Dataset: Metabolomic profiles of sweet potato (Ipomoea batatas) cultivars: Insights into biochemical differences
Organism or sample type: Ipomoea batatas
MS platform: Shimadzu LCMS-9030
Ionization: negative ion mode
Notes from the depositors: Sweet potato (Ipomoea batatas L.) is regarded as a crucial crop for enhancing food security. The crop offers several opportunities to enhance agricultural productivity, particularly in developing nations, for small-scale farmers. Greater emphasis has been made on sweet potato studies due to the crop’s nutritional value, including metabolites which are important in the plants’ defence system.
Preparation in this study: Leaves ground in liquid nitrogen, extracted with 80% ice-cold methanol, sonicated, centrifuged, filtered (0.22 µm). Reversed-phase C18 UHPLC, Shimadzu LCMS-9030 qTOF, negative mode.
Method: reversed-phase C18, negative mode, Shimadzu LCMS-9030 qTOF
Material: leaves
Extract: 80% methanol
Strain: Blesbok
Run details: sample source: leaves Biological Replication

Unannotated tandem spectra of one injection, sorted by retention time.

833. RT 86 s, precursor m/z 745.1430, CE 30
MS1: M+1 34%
strong (>30%): 375.0688 391.0441
medium (5-30%): 163.5186 353.0869

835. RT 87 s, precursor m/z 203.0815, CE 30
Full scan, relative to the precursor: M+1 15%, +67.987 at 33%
strong (>30%): 116.0499

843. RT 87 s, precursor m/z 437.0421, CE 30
strong (>30%): 216.9912 234.9927 275.0068 391.0410

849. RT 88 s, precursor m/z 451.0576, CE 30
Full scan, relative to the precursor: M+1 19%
strong (>30%): 179.0360 191.0563
medium (5-30%): 135.0448

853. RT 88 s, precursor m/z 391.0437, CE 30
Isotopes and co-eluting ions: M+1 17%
strong (>30%): 135.0452 216.9908
medium (5-30%): 173.0011 179.0358

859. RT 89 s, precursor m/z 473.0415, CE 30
strong (>30%): 135.0461 179.0340 191.0555 375.0729

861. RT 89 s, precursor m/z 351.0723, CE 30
strong (>30%): 133.0282

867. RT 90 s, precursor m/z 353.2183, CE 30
strong (>30%): 135.0447 179.0344 191.0561
medium (5-30%): 134.0371
weak (<5%): 107.0500 111.0448 127.0395 135.1114 161.0239 173.0452 191.1399 191.1496

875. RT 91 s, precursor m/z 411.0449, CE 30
strong (>30%): 201.0158 375.0705
medium (5-30%): 179.0335 179.0403

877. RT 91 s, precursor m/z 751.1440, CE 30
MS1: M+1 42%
strong (>30%): 375.0694
medium (5-30%): 180.8018
weak (<5%): 346.2590

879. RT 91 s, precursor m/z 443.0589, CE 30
strong (>30%): 179.0331 191.0561 201.0176 280.9518 375.0677

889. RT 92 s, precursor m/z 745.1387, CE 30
strong (>30%): 391.0431
medium (5-30%): 375.0735

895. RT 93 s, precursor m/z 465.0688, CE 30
strong (>30%): 191.0545 201.0175 375.0698
medium (5-30%): 179.0346

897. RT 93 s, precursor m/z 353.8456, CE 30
strong (>30%): 135.0447 136.0483 180.0385 191.0560 192.0594
medium (5-30%): 134.0352 162.0261 179.0353
weak (<5%): 108.0522 111.0454 135.1142 174.0471

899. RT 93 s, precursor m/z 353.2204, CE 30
strong (>30%): 135.0447 179.0345 191.0560
medium (5-30%): 134.0367
weak (<5%): 107.0496 111.0452 127.0396 155.0348 161.0241 173.0454 191.1370 191.1492

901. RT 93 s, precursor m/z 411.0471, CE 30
strong (>30%): 135.0446 179.0352 201.0163 375.0731

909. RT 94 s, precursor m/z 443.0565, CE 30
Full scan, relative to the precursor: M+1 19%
strong (>30%): 135.0488 179.0346 191.0557 201.0155 280.9493 375.0704

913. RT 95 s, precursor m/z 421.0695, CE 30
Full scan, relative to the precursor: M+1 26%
strong (>30%): 179.0353 201.0165 375.0687
medium (5-30%): 135.0448

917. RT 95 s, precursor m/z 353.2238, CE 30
strong (>30%): 135.0448 179.0348 191.0560
medium (5-30%): 134.0367
weak (<5%): 111.0448 127.0398 161.0238 173.0449 191.1366 191.1523

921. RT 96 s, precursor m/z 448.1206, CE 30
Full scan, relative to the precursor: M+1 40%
strong (>30%): 153.0119

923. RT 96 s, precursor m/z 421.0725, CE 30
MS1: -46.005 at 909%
strong (>30%): 179.0347 201.0159 375.0705
medium (5-30%): 135.0430 259.0296

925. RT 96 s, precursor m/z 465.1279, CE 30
strong (>30%): 201.0164

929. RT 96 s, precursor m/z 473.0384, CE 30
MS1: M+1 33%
strong (>30%): 179.0336 191.0552 375.0713

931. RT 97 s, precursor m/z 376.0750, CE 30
strong (>30%): 201.0175 202.0196
medium (5-30%): 179.0331 271.0208

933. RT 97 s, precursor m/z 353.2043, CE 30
strong (>30%): 135.0448 179.0349 191.0560
medium (5-30%): 134.0369
weak (<5%): 111.0445 127.0396 161.0239 173.0455 191.1345 191.1552

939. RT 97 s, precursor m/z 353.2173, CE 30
strong (>30%): 135.0447 179.0350 191.0559
medium (5-30%): 134.0372
weak (<5%): 111.0441 127.0393 155.0335 161.0247 173.0455 191.1441

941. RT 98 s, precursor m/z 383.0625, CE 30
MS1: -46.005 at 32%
strong (>30%): 109.0304 320.2557

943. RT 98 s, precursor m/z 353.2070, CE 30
strong (>30%): 135.0449 179.0347 191.0558
medium (5-30%): 134.0368
weak (<5%): 127.0393 161.0248 173.0463 191.1357

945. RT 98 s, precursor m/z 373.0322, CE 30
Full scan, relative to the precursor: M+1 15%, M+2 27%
strong (>30%): 149.0599 219.0304 233.0458

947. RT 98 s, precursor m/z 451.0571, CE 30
strong (>30%): 191.0564

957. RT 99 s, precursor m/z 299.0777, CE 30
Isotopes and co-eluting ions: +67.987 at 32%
strong (>30%): 137.0243

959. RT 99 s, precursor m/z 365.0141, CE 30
strong (>30%): 210.9909

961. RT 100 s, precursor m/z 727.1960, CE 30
strong (>30%): 199.0238 303.0670

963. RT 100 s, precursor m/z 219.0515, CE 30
strong (>30%): 111.0077

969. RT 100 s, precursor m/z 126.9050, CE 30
strong (>30%): 126.9062

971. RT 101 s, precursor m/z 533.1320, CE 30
strong (>30%): 191.0557

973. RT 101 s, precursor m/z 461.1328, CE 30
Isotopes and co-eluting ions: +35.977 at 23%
strong (>30%): 167.0346

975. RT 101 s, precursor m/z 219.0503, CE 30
strong (>30%): 111.0096

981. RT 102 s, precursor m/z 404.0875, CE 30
strong (>30%): 161.0246
medium (5-30%): 233.0426

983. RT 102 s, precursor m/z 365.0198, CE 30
strong (>30%): 153.0177

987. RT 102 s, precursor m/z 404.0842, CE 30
strong (>30%): 161.0241
medium (5-30%): 300.3267

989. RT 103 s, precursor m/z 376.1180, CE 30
strong (>30%): 197.5564

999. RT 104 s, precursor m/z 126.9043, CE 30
strong (>30%): 126.9042

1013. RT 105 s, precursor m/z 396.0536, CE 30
strong (>30%): 173.0437

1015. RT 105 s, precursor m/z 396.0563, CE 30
strong (>30%): 173.0466

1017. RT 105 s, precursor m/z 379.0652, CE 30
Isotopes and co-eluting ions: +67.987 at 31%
strong (>30%): 137.0228 173.0453

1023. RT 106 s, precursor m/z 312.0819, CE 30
strong (>30%): 174.0484

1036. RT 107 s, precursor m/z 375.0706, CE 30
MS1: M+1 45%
strong (>30%): 135.0463 201.0164

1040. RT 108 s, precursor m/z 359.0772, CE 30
strong (>30%): 127.5042

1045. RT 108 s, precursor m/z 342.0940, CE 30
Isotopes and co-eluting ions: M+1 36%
strong (>30%): 161.0228 162.0271

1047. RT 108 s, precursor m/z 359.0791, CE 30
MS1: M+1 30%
strong (>30%): 242.0617
